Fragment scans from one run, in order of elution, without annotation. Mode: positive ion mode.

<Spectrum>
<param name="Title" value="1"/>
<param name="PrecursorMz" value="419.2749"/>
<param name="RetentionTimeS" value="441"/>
<mz_array>68.9149 84.0870 111.0504 119.0449 136.0771 138.1313 161.1019 179.1280 222.9127 240.0635 273.1343 289.1448 293.1342 308.3014 313.2262 325.2049 329.8831 333.2203 335.1718 339.2180 344.8115 348.2010 354.2986 355.2957 357.2316 366.1803 393.1887 419.2766</mz_array>
<intensity_array>0.092 0.097 0.101 0.084 0.136 0.078 0.081 0.084 0.081 0.089 0.081 0.084 0.170 0.099 0.107 0.115 0.079 0.090 0.102 0.494 0.079 0.092 0.155 0.212 0.245 0.090 0.107 1.000</intensity_array>
</Spectrum>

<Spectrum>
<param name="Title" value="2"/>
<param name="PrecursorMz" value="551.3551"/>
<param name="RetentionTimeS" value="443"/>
<mz_array>82.9498 102.0706 171.0480 173.9355 197.1345 198.8884 243.0975 257.2385 310.2051 312.8295 319.3749 339.2234 340.2245 346.2415 350.1845 357.2313 358.2393 400.1892 419.3175 426.3029 456.1395 469.2382 471.2254 479.3449 511.2249 513.2607 549.4542 551.3553</mz_array>
<intensity_array>0.115 0.137 0.109 0.106 0.106 0.106 0.109 0.167 0.128 0.130 0.125 0.132 0.115 0.113 0.125 0.203 0.130 0.128 0.120 0.127 0.120 0.125 0.115 0.167 0.111 0.118 0.111 1.000</intensity_array>
</Spectrum>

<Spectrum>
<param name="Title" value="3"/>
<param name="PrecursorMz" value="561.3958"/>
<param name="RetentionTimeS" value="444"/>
<mz_array>108.0502 110.1014 126.9788 174.0562 205.0867 218.0474 223.0586 259.1634 267.0904 271.1521 280.1968 289.1798 291.1704 294.8242 318.1647 345.2358 346.2386 357.2293 358.2329 367.1434 398.2193 402.6786 428.0081 459.7531 500.7987 523.8204 559.3356 561.3963</mz_array>
<intensity_array>0.154 0.097 0.098 0.105 0.089 0.108 0.094 0.154 0.094 0.092 0.092 0.097 0.092 0.087 0.103 0.340 0.189 0.095 0.090 0.101 0.103 0.101 0.090 0.092 0.094 0.119 0.159 1.000</intensity_array>
</Spectrum>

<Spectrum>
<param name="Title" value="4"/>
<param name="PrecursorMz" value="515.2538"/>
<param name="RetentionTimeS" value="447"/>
<mz_array>85.1036 94.0334 95.0850 95.0985 98.9847 103.0774 109.0984 123.1217 125.0961 175.0280 189.1604 227.2510 242.2449 256.2639 267.2666 277.1440 277.2080 278.3101 288.0812 291.1924 315.2251 321.2418 331.2257 332.2274 333.2270 341.3044 342.3081 515.2531</mz_array>
<intensity_array>0.007 0.008 0.006 0.006 0.008 0.006 0.006 0.007 0.008 0.006 0.006 0.006 0.009 0.006 0.008 0.007 0.008 0.006 0.006 0.022 0.006 0.006 0.135 0.030 0.008 0.085 0.033 1.000</intensity_array>
</Spectrum>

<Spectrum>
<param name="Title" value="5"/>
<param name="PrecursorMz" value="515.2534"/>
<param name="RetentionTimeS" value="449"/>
<mz_array>81.0724 86.0949 98.9825 107.0875 123.1199 143.0979 155.0128 225.0599 242.2484 247.0592 258.0970 266.1102 271.1308 273.1757 279.7361 290.9528 291.1903 292.1951 331.2244 332.2271 334.8517 340.2192 341.3047 355.2173 418.1218 474.2814 479.2774 515.2532</mz_array>
<intensity_array>0.010 0.009 0.016 0.009 0.010 0.010 0.010 0.017 0.013 0.020 0.009 0.011 0.009 0.017 0.009 0.010 0.010 0.009 0.152 0.039 0.009 0.009 0.038 0.012 0.009 0.009 0.009 1.000</intensity_array>
</Spectrum>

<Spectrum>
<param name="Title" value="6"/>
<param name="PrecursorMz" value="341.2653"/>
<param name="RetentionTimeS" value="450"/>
<mz_array>86.0596 86.0949 97.0979 98.0561 112.0225 123.1133 136.9308 146.0377 161.0338 166.0698 191.1528 221.0547 239.0513 239.1251 242.2463 252.1626 252.9366 253.1478 277.1141 287.1338 295.1918 296.2859 310.2192 321.2091 323.3183 333.2349 337.2020 341.2645</mz_array>
<intensity_array>0.074 0.068 0.075 0.068 0.063 0.062 0.074 0.072 0.071 0.065 0.061 0.065 0.067 0.062 0.111 0.069 0.071 0.069 0.073 0.080 0.059 0.062 0.070 0.080 0.082 0.068 0.111 1.000</intensity_array>
</Spectrum>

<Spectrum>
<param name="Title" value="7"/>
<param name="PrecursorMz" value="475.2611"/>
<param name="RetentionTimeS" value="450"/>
<mz_array>107.0863 127.0595 133.1081 151.1138 153.1266 167.1035 169.0410 175.0744 184.9830 185.0365 187.0362 190.0992 225.0687 226.0715 227.0655 228.0736 243.0914 257.1461 267.0725 300.8966 316.2093 318.2122 323.1957 389.8658 394.9810 473.2168 473.3249 475.2590</mz_array>
<intensity_array>0.075 0.044 0.040 0.077 0.040 0.079 0.072 0.046 0.039 0.048 0.049 0.153 1.000 0.218 0.438 0.061 0.041 0.041 0.043 0.046 0.062 0.058 0.041 0.040 0.040 0.048 0.059 0.049</intensity_array>
</Spectrum>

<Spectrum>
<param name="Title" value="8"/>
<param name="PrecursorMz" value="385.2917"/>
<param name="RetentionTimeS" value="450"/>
<mz_array>84.9955 85.0999 129.0525 146.0473 163.1445 168.0523 174.0929 204.1143 221.0724 226.0957 234.0769 249.9389 288.1891 311.1905 313.2130 316.2168 323.1625 324.3243 327.2350 329.2036 337.2012 344.0958 344.1622 353.3612 355.2096 383.2129 383.2412 385.2906</mz_array>
<intensity_array>0.092 0.078 0.075 0.092 0.080 0.097 0.076 0.100 0.089 0.092 0.092 0.076 0.086 0.075 0.075 0.171 0.087 0.209 0.086 0.140 0.098 0.117 0.075 0.092 0.085 0.082 0.078 1.000</intensity_array>
</Spectrum>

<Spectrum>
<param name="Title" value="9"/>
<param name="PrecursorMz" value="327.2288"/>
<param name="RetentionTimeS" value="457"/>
<mz_array>73.9220 85.1017 88.0761 93.0701 103.0551 109.1004 124.0855 141.0671 149.0170 149.0995 176.0946 183.0791 192.1839 201.9276 203.1109 211.0911 212.9146 218.9876 227.1010 247.2497 251.0904 267.1975 276.1552 285.1229 285.2269 287.1202 298.1030 327.2284</mz_array>
<intensity_array>0.089 0.124 0.084 0.094 0.100 0.094 0.089 0.087 0.113 0.097 0.104 0.094 0.103 0.086 0.110 0.131 0.115 0.101 0.109 0.103 0.097 0.092 0.100 0.101 0.121 0.097 0.092 1.000</intensity_array>
</Spectrum>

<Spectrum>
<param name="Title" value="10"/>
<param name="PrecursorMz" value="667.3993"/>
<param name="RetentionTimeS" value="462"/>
<mz_array>112.9945 136.0599 161.1297 173.0820 203.0620 213.0104 237.1159 249.0598 255.0592 265.9708 308.9252 310.1983 317.3250 343.2520 344.1143 371.2182 396.3136 398.8305 462.0491 479.9782 511.2039 534.1791 562.7911 576.4260 664.4676 665.4057 665.4631 667.4008</mz_array>
<intensity_array>0.103 0.114 0.091 0.108 0.091 0.088 0.091 0.105 0.105 0.092 0.106 0.089 0.097 0.100 0.094 0.091 0.097 0.095 0.100 0.103 0.098 0.092 0.109 0.141 0.150 0.089 0.111 1.000</intensity_array>
</Spectrum>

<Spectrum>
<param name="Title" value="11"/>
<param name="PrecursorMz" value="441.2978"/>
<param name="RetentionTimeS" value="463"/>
<mz_array>123.0788 135.0810 136.0862 150.0989 158.0734 163.1118 164.1115 173.0949 176.0836 190.8251 191.1067 192.1096 193.1137 233.1911 301.2071</mz_array>
<intensity_array>0.013 0.101 0.014 0.012 0.011 0.070 0.016 0.025 0.024 0.011 1.000 0.172 0.013 0.021 0.013</intensity_array>
</Spectrum>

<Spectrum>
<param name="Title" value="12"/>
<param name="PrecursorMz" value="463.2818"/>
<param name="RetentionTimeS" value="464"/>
<mz_array>44.9629 96.0878 96.9529 109.0693 110.0680 135.1129 139.9573 140.9964 147.1121 152.8906 155.0414 158.9769 179.0535 186.0904 188.1516 198.1658 202.9911 216.1757 245.0479 277.2232 293.2017 308.1465 313.2207 321.8808 344.1806 345.1475 355.2095 463.2809</mz_array>
<intensity_array>0.038 0.047 0.038 0.041 0.039 0.036 0.038 0.040 0.038 0.044 0.036 0.045 0.046 0.037 0.041 0.040 0.045 0.040 0.048 0.037 0.039 0.038 0.059 0.041 0.039 0.039 0.046 1.000</intensity_array>
</Spectrum>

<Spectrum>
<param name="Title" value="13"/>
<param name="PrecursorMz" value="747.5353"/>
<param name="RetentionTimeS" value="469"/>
<mz_array>95.0869 102.0544 104.0523 133.0327 150.0583 151.0636 152.0549 175.1305 185.1344 280.9792 326.2658 372.2453 374.2706 375.2698 376.2376 376.2770 377.1886 377.3126 378.8254 418.2359 419.2391 420.2380 433.1269 480.1479 569.4030 589.8328 615.2489 745.4996</mz_array>
<intensity_array>0.075 0.104 0.321 0.338 1.000 0.139 0.127 0.079 0.096 0.083 0.319 0.102 0.346 0.198 0.102 0.208 0.081 0.198 0.094 0.358 0.149 0.079 0.079 0.086 0.079 0.097 0.083 0.104</intensity_array>
</Spectrum>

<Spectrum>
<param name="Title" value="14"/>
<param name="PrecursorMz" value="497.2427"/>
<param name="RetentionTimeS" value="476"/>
<mz_array>90.9753 121.1000 123.1158 141.0294 163.1496 227.0641 233.1866 257.2067 267.1628 273.1765 277.7001 285.1728 287.1809 303.1831 313.0547 313.2102 314.2160 409.2431 434.3027 456.3177 465.2894 468.4249 479.2261 480.2239 495.0279 495.2188 495.5648 497.2436</mz_array>
<intensity_array>0.010 0.009 0.009 0.009 0.009 0.020 0.009 0.012 0.018 0.020 0.010 0.031 0.010 0.052 0.010 0.014 0.016 0.012 0.011 0.010 0.010 0.010 0.017 0.010 0.010 0.010 0.010 1.000</intensity_array>
</Spectrum>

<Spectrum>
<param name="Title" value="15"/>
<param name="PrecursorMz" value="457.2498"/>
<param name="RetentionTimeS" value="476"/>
<mz_array>103.0733 121.1002 126.0710 143.0004 147.1168 154.1344 155.0291 159.0747 161.0943 165.0488 169.0414 171.0383 172.0880 189.0913 190.0986 190.2022 191.1015 197.0696 207.0516 225.0673 226.0712 227.0651 228.0675 229.1277 234.1895 280.8860 343.8083 385.2585</mz_array>
<intensity_array>0.027 0.028 0.040 0.034 0.029 0.027 0.028 0.028 0.034 0.055 0.148 0.046 0.046 0.041 0.222 0.032 0.069 0.041 0.040 1.000 0.108 0.299 0.030 0.027 0.038 0.032 0.029 0.027</intensity_array>
</Spectrum>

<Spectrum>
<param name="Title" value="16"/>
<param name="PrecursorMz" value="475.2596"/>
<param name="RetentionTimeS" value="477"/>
<mz_array>83.0023 147.0859 155.0260 161.0981 163.1191 169.0404 170.0440 171.0412 172.0922 175.0746 177.0297 189.0910 190.0996 197.0703 199.0370 199.0705 207.0562 208.0616 215.1811 225.0682 226.0706 227.0642 228.0662 233.1890 234.1976 345.2067 457.3154 473.3034</mz_array>
<intensity_array>0.011 0.014 0.015 0.016 0.011 0.085 0.014 0.029 0.025 0.013 0.011 0.030 0.101 0.026 0.017 0.012 0.011 0.012 0.013 1.000 0.144 0.349 0.043 0.064 0.014 0.011 0.016 0.011</intensity_array>
</Spectrum>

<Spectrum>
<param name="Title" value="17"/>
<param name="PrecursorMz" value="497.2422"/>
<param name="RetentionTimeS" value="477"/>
<mz_array>137.0052 158.9619 161.1373 162.9719 163.0023 166.0544 183.1168 193.1194 221.1109 229.9467 263.1707 267.1661 322.8124 324.8228 327.0766 343.2041 361.2256 381.3135 381.3407 399.7958 417.1306 431.1601 453.2507 455.3667 457.3208 494.5569 495.5659 497.2389</mz_array>
<intensity_array>0.066 0.067 0.073 0.077 0.079 0.071 0.066 0.066 0.078 0.085 0.080 0.086 0.066 0.077 0.088 0.078 0.066 0.071 0.067 0.070 0.067 0.070 0.072 0.074 0.069 0.190 0.070 1.000</intensity_array>
</Spectrum>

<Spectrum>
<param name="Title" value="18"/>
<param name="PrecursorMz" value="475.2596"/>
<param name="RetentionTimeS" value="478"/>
<mz_array>93.0701 105.0728 146.1002 150.0892 169.0390 171.0309 189.0908 190.0972 191.1013 193.9795 195.1302 221.0134 225.0675 225.1069 226.0688 227.0644 228.0694 233.1934 240.1067 256.8689 263.1352 307.8814 325.1740 325.2134 331.3796 343.2078 370.8857 375.2243</mz_array>
<intensity_array>0.059 0.057 0.048 0.049 0.127 0.046 0.088 0.227 0.048 0.048 0.046 0.050 1.000 0.090 0.195 0.263 0.071 0.081 0.049 0.047 0.047 0.048 0.047 0.051 0.058 0.049 0.047 0.050</intensity_array>
</Spectrum>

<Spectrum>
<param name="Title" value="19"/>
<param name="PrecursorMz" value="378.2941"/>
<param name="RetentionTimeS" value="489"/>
<mz_array>116.9696 142.9995 149.0668 154.0147 154.0830 157.0172 158.9957 169.0197 170.9910 174.9903 179.0042 183.0078 185.0111 189.0006 199.0248 213.0348 280.7039 293.1245 295.1360 299.1502 311.1205 313.1419 315.1546 317.1507 333.1743 351.7385 372.2966 378.2960</mz_array>
<intensity_array>0.063 0.050 0.070 0.051 0.074 0.054 0.067 0.048 0.070 0.120 0.049 0.049 0.081 0.081 0.069 0.052 0.050 0.064 0.083 0.049 0.066 0.097 0.067 0.057 0.050 0.051 0.057 1.000</intensity_array>
</Spectrum>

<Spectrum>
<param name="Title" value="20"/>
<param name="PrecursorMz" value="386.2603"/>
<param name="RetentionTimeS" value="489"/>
<mz_array>95.0844 104.0512 105.0577 124.1179 133.0296 134.0155 150.0566 166.0811 168.1035 201.0147 205.0281 239.9261 247.2478 261.2758 264.2686 265.2733 285.0435 294.2745 301.1321 319.2322 335.2110 340.2822 341.2891 343.1829 345.2151 380.7710 384.3548 386.2605</mz_array>
<intensity_array>0.016 0.046 0.019 0.013 0.092 0.022 0.143 0.012 0.013 0.013 0.012 0.011 0.012 0.013 0.012 0.018 0.013 0.030 0.011 0.028 0.012 0.039 0.027 0.016 0.011 0.011 0.014 1.000</intensity_array>
</Spectrum>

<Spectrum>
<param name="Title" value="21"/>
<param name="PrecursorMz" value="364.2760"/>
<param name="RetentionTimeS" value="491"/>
<mz_array>86.9755 97.0618 147.0289 154.0009 157.1024 173.1025 189.1597 199.1373 202.1360 203.1236 215.1062 218.1140 234.9769 265.1962 281.1727 282.1873 299.1827 300.1874 317.1934 318.2045 319.1866 319.2313 321.1787 323.1547 335.1993 345.2435 349.1118 364.2808</mz_array>
<intensity_array>0.111 0.143 0.117 0.122 0.115 0.130 0.120 0.113 0.119 0.141 0.133 0.120 0.117 0.122 0.567 0.146 0.896 0.246 1.000 0.183 0.115 0.406 0.117 0.120 0.237 0.326 0.128 0.248</intensity_array>
</Spectrum>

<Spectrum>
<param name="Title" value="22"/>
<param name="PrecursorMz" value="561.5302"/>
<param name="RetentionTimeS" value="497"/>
<mz_array>80.9486 93.0700 128.0921 145.1236 171.1362 191.0143 204.1338 207.0611 224.1536 250.0737 255.0492 262.2519 288.1987 292.2605 293.0991 293.2119 293.2664 295.1988 299.2012 302.8993 317.1971 319.2288 371.2603 373.1894 450.3302 558.3471 559.3643 559.4217</mz_array>
<intensity_array>0.065 0.051 0.049 0.056 0.051 0.049 0.050 0.065 0.065 0.055 0.050 0.059 0.052 1.000 0.059 0.160 0.239 0.138 0.091 0.051 0.082 0.050 0.051 0.054 0.065 0.051 0.083 0.225</intensity_array>
</Spectrum>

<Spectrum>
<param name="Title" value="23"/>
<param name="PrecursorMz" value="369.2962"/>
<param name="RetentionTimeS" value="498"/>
<mz_array>84.0469 95.0887 99.0447 109.0982 116.9846 124.0878 133.0987 148.0938 193.9487 219.1434 221.1608 223.0183 226.9660 231.0965 252.1023 275.1087 283.1691 299.1880 316.1500 317.2038 317.3777 320.8542 324.3242 325.2022 327.2266 329.2332 346.3077 369.2984</mz_array>
<intensity_array>0.041 0.050 0.048 0.042 0.050 0.039 0.044 0.044 0.058 0.036 0.048 0.048 0.044 0.039 0.038 0.044 0.035 0.073 0.041 0.075 0.037 0.043 0.117 0.038 0.271 0.036 0.058 1.000</intensity_array>
</Spectrum>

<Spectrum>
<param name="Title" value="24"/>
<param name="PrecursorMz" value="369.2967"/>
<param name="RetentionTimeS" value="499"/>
<mz_array>97.1017 118.0083 132.0985 132.9177 138.1383 187.1472 187.9444 201.1684 221.0576 250.9518 268.2676 270.9408 273.1408 285.0155 291.7975 299.9834 308.1359 309.2151 310.3098 318.2001 324.3239 327.2282 331.9478 336.9537 352.8942 355.9463 367.2271 369.2959</mz_array>
<intensity_array>0.080 0.095 0.083 0.080 0.075 0.079 0.085 0.076 0.082 0.088 0.080 0.078 0.073 0.083 0.076 0.101 0.076 0.102 0.073 0.076 0.144 0.287 0.073 0.083 0.080 0.082 0.115 1.000</intensity_array>
</Spectrum>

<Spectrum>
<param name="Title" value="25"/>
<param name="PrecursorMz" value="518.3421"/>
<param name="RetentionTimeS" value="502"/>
<mz_array>89.0577 107.9676 133.0805 135.0022 144.0792 171.1000 179.0056 191.0008 215.1743 240.9174 281.1325 311.1021 319.2008 341.2402 345.2139 350.2970 354.3109 375.1898 419.2327 460.2688 489.0177 515.3924 515.5143 516.2985 516.3893 516.5074 518.3417</mz_array>
<intensity_array>0.065 0.068 0.068 0.064 0.079 0.056 0.057 0.064 0.054 0.071 0.055 0.059 0.056 0.060 0.063 0.063 0.058 0.055 0.069 0.061 0.061 0.206 0.054 0.070 0.137 0.064 1.000</intensity_array>
</Spectrum>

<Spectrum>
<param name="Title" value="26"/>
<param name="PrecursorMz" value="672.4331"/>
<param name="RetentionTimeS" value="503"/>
<mz_array>89.0619 144.0744 156.0032 158.9668 166.0850 180.9897 184.8936 188.1055 210.1275 247.2121 310.3205 339.2255 347.1801 347.2781 361.2063 375.2239 404.3354 457.3366 507.4193 508.4268 595.4363 601.4675 655.2451 657.7101 669.5255 670.4437 670.5245 672.4323</mz_array>
<intensity_array>0.047 0.058 0.042 0.046 0.043 0.041 0.042 0.047 0.039 0.039 0.047 0.052 0.039 0.047 0.044 0.045 0.039 0.042 0.067 0.058 0.051 0.052 0.038 0.043 0.079 0.039 0.046 1.000</intensity_array>
</Spectrum>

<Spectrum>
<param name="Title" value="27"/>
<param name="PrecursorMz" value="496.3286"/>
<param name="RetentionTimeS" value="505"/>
<mz_array>86.1041 89.0591 117.0858 134.0937 147.0025 158.9142 162.1354 163.0301 165.9237 203.0647 233.1699 254.8908 259.2125 289.1648 299.3570 300.1692 309.0053 321.2960 333.1584 333.1930 338.9489 346.1599 373.2083 475.3335 493.3011 494.5102 494.5625 496.3305</mz_array>
<intensity_array>0.047 0.065 0.044 0.044 0.042 0.044 0.069 0.043 0.044 0.043 0.047 0.043 0.050 0.045 0.042 0.042 0.041 0.044 0.044 0.077 0.053 0.055 0.044 0.047 0.074 0.052 0.065 1.000</intensity_array>
</Spectrum>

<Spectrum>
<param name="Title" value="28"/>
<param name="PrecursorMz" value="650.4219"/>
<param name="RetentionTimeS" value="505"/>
<mz_array>98.9854 170.9388 177.1169 202.0659 213.1147 216.9215 233.0711 239.1372 302.1459 311.3544 315.8604 318.1078 345.2285 350.2997 355.0108 355.1906 356.0978 375.2817 415.0338 415.2749 422.2287 475.6890 518.2299 612.9283 647.3008 648.4412 648.4897 650.4202</mz_array>
<intensity_array>0.069 0.059 0.096 0.059 0.057 0.058 0.058 0.059 0.100 0.062 0.073 0.059 0.058 0.091 0.060 0.057 0.067 0.058 0.058 0.077 0.058 0.070 0.057 0.061 0.078 0.093 0.059 1.000</intensity_array>
</Spectrum>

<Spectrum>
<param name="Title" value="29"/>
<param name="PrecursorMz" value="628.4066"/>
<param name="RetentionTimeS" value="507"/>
<mz_array>133.0822 137.0959 188.1080 205.0127 222.8998 225.1223 231.0575 239.1558 240.9155 241.9299 268.2579 292.8682 306.1606 312.1865 333.1922 350.1734 350.9439 375.2087 378.2220 381.2668 426.2332 450.7823 458.9733 465.2648 487.1469 535.3436 599.4549 628.4073</mz_array>
<intensity_array>0.109 0.035 0.042 0.043 0.038 0.044 0.033 0.032 0.032 0.038 0.032 0.036 0.034 0.037 0.037 0.041 0.032 0.035 0.032 0.038 0.038 0.036 0.033 0.035 0.032 0.038 0.033 1.000</intensity_array>
</Spectrum>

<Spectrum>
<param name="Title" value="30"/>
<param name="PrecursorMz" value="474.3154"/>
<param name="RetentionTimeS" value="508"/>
<mz_array>101.0970 107.0504 126.0710 130.0843 133.0874 173.0951 185.0371 193.0862 195.0607 199.0875 222.8998 225.0686 233.1593 251.0471 252.0553 297.1875 373.2438 380.2196 413.4037 414.2961 419.2251 432.2050 468.3474 471.2040 471.3663 471.9594 472.3671 474.3158</mz_array>
<intensity_array>0.087 0.057 0.055 0.058 0.110 0.058 0.063 0.065 0.062 0.059 0.065 0.063 0.065 0.056 0.063 0.089 0.056 0.061 0.057 0.091 0.080 0.055 0.060 0.059 0.259 0.055 0.245 1.000</intensity_array>
</Spectrum>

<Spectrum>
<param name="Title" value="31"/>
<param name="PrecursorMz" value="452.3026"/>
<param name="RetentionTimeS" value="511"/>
<mz_array>87.0456 105.1116 132.1169 133.0935 136.0788 149.0293 159.1349 167.9194 177.1065 187.0925 194.1069 199.0427 201.1883 215.1016 237.1037 261.0916 287.1474 289.1619 299.1579 310.3069 324.2463 333.1901 334.9427 341.1854 375.1988 443.2846 449.3530 452.3037</mz_array>
<intensity_array>0.083 0.080 0.086 0.109 0.071 0.090 0.091 0.086 0.083 0.098 0.126 0.072 0.083 0.074 0.071 0.096 0.087 0.078 0.082 0.079 0.082 0.219 0.079 0.091 0.110 0.084 0.080 1.000</intensity_array>
</Spectrum>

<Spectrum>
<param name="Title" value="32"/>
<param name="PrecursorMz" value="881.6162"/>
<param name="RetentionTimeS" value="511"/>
<mz_array>100.1260 117.0924 123.0362 140.0690 145.1191 146.9111 163.0049 261.1687 265.1642 275.2147 302.8481 316.9994 321.1539 351.2383 354.9887 413.1655 417.2159 423.8197 427.3012 514.8422 524.8859 525.2639 583.3433 738.9255 791.8170 827.3463 877.6614 881.6166</mz_array>
<intensity_array>0.021 0.026 0.018 0.021 0.030 0.019 0.015 0.017 0.019 0.018 0.014 0.015 0.016 0.016 0.016 0.017 0.017 0.022 0.015 0.018 0.016 0.017 0.015 0.015 0.019 0.016 0.015 1.000</intensity_array>
</Spectrum>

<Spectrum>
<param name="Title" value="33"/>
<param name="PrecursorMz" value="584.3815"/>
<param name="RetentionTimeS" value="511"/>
<mz_array>89.1165 119.0927 158.9670 177.0853 184.8831 199.0932 215.0928 229.1579 240.8435 247.0593 264.2683 268.9716 283.2632 285.9898 293.1950 294.8755 301.1436 306.2539 338.1117 344.3173 370.2582 376.6582 393.2685 402.8583 403.1696 446.2603 558.0167 584.3795</mz_array>
<intensity_array>0.109 0.081 0.083 0.080 0.081 0.101 0.101 0.089 0.096 0.099 0.086 0.081 0.089 0.094 0.091 0.089 0.106 0.088 0.085 0.093 0.083 0.099 0.081 0.137 0.101 0.083 0.207 1.000</intensity_array>
</Spectrum>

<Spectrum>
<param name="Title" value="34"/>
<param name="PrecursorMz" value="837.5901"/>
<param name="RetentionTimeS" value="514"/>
<mz_array>120.0840 122.1030 171.1912 184.8830 191.0256 222.1378 227.0952 257.2482 302.2844 337.0889 355.1872 373.3322 400.2765 436.2521 465.2252 541.4091 561.1371 595.4563 597.1796 751.0082 752.1586 760.0566 796.3599 828.3814 833.6341 834.6552 835.2945 837.5895</mz_array>
<intensity_array>0.009 0.009 0.010 0.008 0.010 0.008 0.009 0.008 0.009 0.009 0.008 0.011 0.015 0.009 0.011 0.009 0.009 0.008 0.008 0.008 0.008 0.008 0.008 0.008 0.015 0.009 0.008 1.000</intensity_array>
</Spectrum>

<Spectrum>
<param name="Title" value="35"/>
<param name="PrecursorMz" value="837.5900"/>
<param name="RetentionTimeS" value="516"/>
<mz_array>147.1328 158.9620 221.0046 260.8509 306.0287 316.2177 332.2271 337.1219 339.7549 373.2172 373.2463 401.7300 444.2856 451.3105 528.2981 536.7478 539.4177 577.9116 581.3718 619.1409 623.2134 656.7021 657.6907 678.6755 778.7821 830.9240 834.6987 837.5894</mz_array>
<intensity_array>0.061 0.070 0.069 0.050 0.063 0.060 0.052 0.052 0.050 0.051 0.060 0.058 0.058 0.059 0.058 0.063 0.053 0.058 0.051 0.053 0.075 0.055 0.057 0.051 0.054 0.054 0.061 1.000</intensity_array>
</Spectrum>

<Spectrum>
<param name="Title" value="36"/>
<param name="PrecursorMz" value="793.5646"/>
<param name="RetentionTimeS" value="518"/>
<mz_array>118.0969 121.0290 133.0912 163.1166 169.1986 170.1990 197.0704 302.2235 367.1777 399.3110 420.7884 431.2137 462.1389 463.1736 477.3036 495.4305 593.8953 673.0525 711.8730 744.7998 758.6815 765.0573 772.5754 789.6166 791.2892 791.4029 791.7792 793.5649</mz_array>
<intensity_array>0.009 0.007 0.007 0.008 0.010 0.007 0.006 0.006 0.007 0.006 0.006 0.009 0.006 0.006 0.007 0.011 0.006 0.007 0.006 0.006 0.006 0.006 0.006 0.008 0.007 0.006 0.006 1.000</intensity_array>
</Spectrum>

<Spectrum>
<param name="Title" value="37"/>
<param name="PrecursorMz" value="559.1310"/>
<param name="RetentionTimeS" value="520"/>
<mz_array>132.0026 140.8619 165.0978 184.8881 216.1348 222.9503 242.8529 246.1976 267.0254 267.9943 272.9767 275.0695 286.0031 300.7897 301.1691 301.2113 302.1783 302.2146 311.2881 318.2676 331.2204 357.0873 474.8313 521.3303 524.3530 525.2182 546.2580 559.1254</mz_array>
<intensity_array>0.039 0.044 0.038 0.131 0.048 0.040 0.038 0.046 0.038 0.064 0.038 0.057 0.043 0.038 0.039 1.000 0.064 0.251 0.043 0.037 0.038 0.043 0.061 0.038 0.040 0.040 0.042 0.235</intensity_array>
</Spectrum>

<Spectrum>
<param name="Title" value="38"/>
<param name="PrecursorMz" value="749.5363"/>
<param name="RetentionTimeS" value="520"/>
<mz_array>97.1037 118.0450 133.0874 175.1384 223.0245 240.9302 351.2516 356.1281 372.1693 385.8609 392.6773 422.1760 423.2386 442.1719 446.4500 485.9544 494.2852 535.2472 545.3152 554.4188 629.3719 667.4327 704.2297 712.2231 731.2291 746.6105 747.0040 749.5381</mz_array>
<intensity_array>0.009 0.011 0.010 0.009 0.008 0.010 0.008 0.008 0.010 0.009 0.008 0.008 0.008 0.008 0.010 0.008 0.008 0.008 0.008 0.009 0.009 0.008 0.008 0.010 0.010 0.009 0.008 1.000</intensity_array>
</Spectrum>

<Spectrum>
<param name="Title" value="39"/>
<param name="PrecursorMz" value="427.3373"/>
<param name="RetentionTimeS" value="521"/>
<mz_array>95.0869 111.1196 120.0822 139.1120 144.1007 163.1496 170.0409 181.1169 185.8933 201.1516 217.0359 243.1131 243.1689 252.8355 274.0945 275.1058 278.8541 281.0027 295.1861 314.2059 324.3321 357.0328 368.6572 388.2739 424.4705 425.2841 425.3383 427.3385</mz_array>
<intensity_array>0.070 0.054 0.058 0.063 0.061 0.066 0.068 0.061 0.067 0.064 0.067 0.056 0.056 0.067 0.062 0.055 0.065 0.058 0.065 0.058 0.136 0.057 0.069 0.055 0.064 0.079 0.055 1.000</intensity_array>
</Spectrum>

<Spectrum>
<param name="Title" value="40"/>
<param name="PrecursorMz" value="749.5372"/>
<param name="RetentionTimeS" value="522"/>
<mz_array>145.0999 190.1532 191.1548 224.8868 273.1574 327.2276 341.1486 370.2467 397.2798 416.7084 419.2566 420.3319 431.1766 438.1931 445.3377 456.3454 458.8117 479.2773 500.9456 578.6426 598.3702 652.8766 717.4263 731.0571 743.4713 746.5098 747.5843 749.5374</mz_array>
<intensity_array>0.011 0.009 0.010 0.009 0.009 0.018 0.009 0.008 0.009 0.012 0.009 0.009 0.008 0.009 0.009 0.008 0.009 0.011 0.008 0.010 0.009 0.009 0.008 0.008 0.009 0.010 0.011 1.000</intensity_array>
</Spectrum>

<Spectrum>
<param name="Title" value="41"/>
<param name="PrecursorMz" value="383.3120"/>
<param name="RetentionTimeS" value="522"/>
<mz_array>95.0888 97.1077 109.1004 123.0758 128.1193 135.1178 157.0055 165.1667 214.2503 215.2553 216.2664 242.2943 266.1264 295.1862 299.1612 321.3105 324.3214 331.2137 335.1901 338.3419 339.2530 353.1632 358.7966 360.2779 365.2985 374.3469 381.3306 383.3101</mz_array>
<intensity_array>0.123 0.108 0.117 0.100 0.146 0.113 0.108 0.110 0.257 0.204 0.112 0.110 0.102 0.130 0.130 0.113 0.106 0.098 0.119 0.198 0.168 0.155 0.108 0.102 0.117 0.123 0.304 1.000</intensity_array>
</Spectrum>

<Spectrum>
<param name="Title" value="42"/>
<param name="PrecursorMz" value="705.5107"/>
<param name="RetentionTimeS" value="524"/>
<mz_array>134.0846 145.9032 151.1162 158.9769 159.0998 177.1117 217.1091 233.0865 301.2139 323.1517 379.2396 384.0862 406.3222 420.2659 548.2948 556.6677 586.7809 594.5785 607.1010 617.7612 618.4285 636.3278 643.9877 658.2818 660.9110 690.2621 703.0958 705.5099</mz_array>
<intensity_array>0.006 0.006 0.007 0.006 0.006 0.016 0.007 0.006 0.007 0.006 0.007 0.006 0.006 0.008 0.006 0.006 0.006 0.006 0.006 0.006 0.006 0.006 0.007 0.006 0.006 0.006 0.006 1.000</intensity_array>
</Spectrum>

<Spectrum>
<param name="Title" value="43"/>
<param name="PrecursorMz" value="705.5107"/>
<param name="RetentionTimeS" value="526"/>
<mz_array>142.9076 170.1522 184.8925 219.0670 244.8611 251.1596 253.0155 307.2571 311.2036 369.7225 372.0884 379.2122 379.3632 380.9212 406.3287 419.2508 427.6665 464.1449 488.8110 490.2756 532.3151 563.5643 588.9059 637.5457 651.2213 660.5886 691.6137 705.5095</mz_array>
<intensity_array>0.013 0.015 0.012 0.012 0.013 0.011 0.011 0.012 0.014 0.013 0.013 0.012 0.012 0.013 0.024 0.026 0.013 0.011 0.012 0.012 0.013 0.011 0.013 0.012 0.014 0.011 0.021 1.000</intensity_array>
</Spectrum>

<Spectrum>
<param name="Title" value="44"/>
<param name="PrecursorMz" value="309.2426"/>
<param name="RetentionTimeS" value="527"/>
<mz_array>91.0522 107.0854 109.0672 113.0557 117.0694 119.0870 123.0802 124.0702 125.0285 127.0361 134.0063 141.0530 156.0157 159.1122 162.1051 169.1011 171.1130 183.1194 203.1781 211.1324 218.8729 225.1550 234.8804 239.1680 271.2125 292.2323 305.1145 309.2416</mz_array>
<intensity_array>0.079 0.072 0.115 0.085 0.076 0.119 0.065 0.074 0.081 0.075 0.080 0.072 0.080 0.071 0.082 0.076 0.066 0.068 0.079 0.075 0.064 0.073 0.066 0.087 0.075 0.075 0.079 1.000</intensity_array>
</Spectrum>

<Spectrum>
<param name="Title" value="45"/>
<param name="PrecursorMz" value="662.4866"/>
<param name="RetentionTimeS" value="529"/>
<mz_array>136.0591 142.9505 184.8868 232.1042 269.8753 297.1807 352.2337 374.2085 376.2262 382.8678 412.1679 597.9522 628.3998 631.7330 660.8123 662.4899</mz_array>
<intensity_array>0.020 0.011 0.011 0.012 0.011 0.012 0.012 0.012 0.012 0.013 0.011 0.011 0.012 0.013 0.011 1.000</intensity_array>
</Spectrum>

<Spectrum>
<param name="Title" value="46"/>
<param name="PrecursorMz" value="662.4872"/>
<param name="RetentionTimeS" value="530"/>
<mz_array>124.0834 133.0874 136.0670 184.8910 190.9019 191.1079 205.1065 222.9858 280.8725 301.0447 301.2096 305.0589 327.2156 327.2957 331.2057 346.2336 351.2487 381.2942 389.1908 499.7003 523.2835 529.2999 530.3372 573.2753 603.7063 609.1989 659.4359 662.4857</mz_array>
<intensity_array>0.088 0.088 0.099 0.075 0.085 0.092 0.078 0.094 0.078 0.081 0.086 0.104 0.086 0.092 0.096 0.104 0.140 0.100 0.118 0.079 0.089 0.100 0.082 0.093 0.086 0.077 0.090 1.000</intensity_array>
</Spectrum>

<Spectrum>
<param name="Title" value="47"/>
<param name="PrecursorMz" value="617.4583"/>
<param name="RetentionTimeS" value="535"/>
<mz_array>92.0622 140.0655 145.9368 226.0299 229.9921 244.9826 266.9279 290.0006 311.9499 315.2497 326.9291 335.2628 339.2858 349.9540 351.9520 413.9746 415.9724 421.7675 456.0268 475.9909 476.0469 477.9891 497.9955 512.8187 540.0074 540.1029 558.0170 617.4589</mz_array>
<intensity_array>0.160 0.126 0.162 0.140 0.138 0.136 0.132 0.123 0.182 0.146 0.123 0.140 0.178 0.186 0.190 0.126 0.208 0.140 0.146 0.217 0.152 0.439 0.138 0.126 1.000 0.168 0.391 0.700</intensity_array>
</Spectrum>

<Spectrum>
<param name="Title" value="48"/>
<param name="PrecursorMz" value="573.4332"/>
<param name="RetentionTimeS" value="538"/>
<mz_array>165.0110 184.8872 234.0740 287.1238 297.2321 297.2596 298.2509 301.2143 302.1901 315.2274 315.2781 318.2181 318.2606 327.2322 341.3051 348.8506 373.2325 450.2468 482.8003 503.3869 506.6703 544.1509 554.1382 557.6017 567.4128 571.5938 571.8251 573.4333</mz_array>
<intensity_array>0.014 0.024 0.013 0.013 0.016 0.014 0.014 0.026 0.018 0.037 0.013 0.015 0.020 0.017 0.014 0.014 0.016 0.013 0.017 0.015 0.013 0.014 0.016 0.016 0.014 0.017 0.016 1.000</intensity_array>
</Spectrum>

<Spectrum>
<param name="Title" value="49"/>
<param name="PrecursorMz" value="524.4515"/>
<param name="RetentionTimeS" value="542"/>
<mz_array>87.0455 99.1196 101.0949 127.1625 133.0881 140.0678 145.1173 177.1142 177.1407 184.8871 189.1508 237.7896 242.8372 249.0627 255.0590 257.1166 268.3131 299.3661 301.1461 325.2669 337.1105 346.2302 368.1113 407.3309 413.2701 458.0154 510.2152 522.5944</mz_array>
<intensity_array>0.069 0.110 0.069 0.068 0.125 0.066 0.068 0.097 0.071 0.094 0.067 0.070 0.069 0.071 0.071 0.071 0.070 0.077 0.083 0.066 0.075 0.066 0.076 0.067 0.068 0.071 0.069 1.000</intensity_array>
</Spectrum>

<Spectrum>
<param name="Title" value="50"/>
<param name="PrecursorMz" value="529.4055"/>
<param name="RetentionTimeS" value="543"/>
<mz_array>80.9541 89.0582 107.0894 109.0983 163.0023 184.8925 240.9174 242.8423 247.1997 251.1235 261.7342 283.0723 306.2406 309.1452 345.2361 355.2619 363.8218 402.3275 413.2257 434.2777 457.8326 490.3065 511.4060 516.2770 524.3892 526.4319 527.3412 529.4055</mz_array>
<intensity_array>0.055 0.046 0.034 0.035 0.051 0.105 0.041 0.036 0.035 0.038 0.038 0.035 0.033 0.035 0.040 0.035 0.036 0.041 0.045 0.041 0.043 0.036 0.043 0.035 0.041 0.033 0.045 1.000</intensity_array>
</Spectrum>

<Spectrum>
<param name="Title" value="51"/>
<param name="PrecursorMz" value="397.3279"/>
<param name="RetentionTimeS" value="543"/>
<mz_array>85.0999 109.1004 123.0449 140.0726 155.0130 160.0011 162.1000 164.1030 172.1469 184.8920 197.1401 199.0229 206.1225 227.0591 231.0181 281.1392 286.1139 293.1812 296.2940 297.3073 321.3292 322.3410 324.0388 349.2332 378.1911 379.3141 395.2301 397.3276</mz_array>
<intensity_array>0.068 0.094 0.069 0.069 0.094 0.092 0.075 0.082 0.076 0.103 0.072 0.080 0.077 0.072 0.082 0.084 0.073 0.083 0.212 0.067 0.105 0.076 0.069 0.086 0.086 0.113 0.132 1.000</intensity_array>
</Spectrum>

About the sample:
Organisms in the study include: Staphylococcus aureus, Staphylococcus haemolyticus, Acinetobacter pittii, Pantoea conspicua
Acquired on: maXis
Method: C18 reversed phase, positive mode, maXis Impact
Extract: 50% methanol
Study: Metabolome vs Metagenome Project
Keywords: Bacteria, ISS
Repository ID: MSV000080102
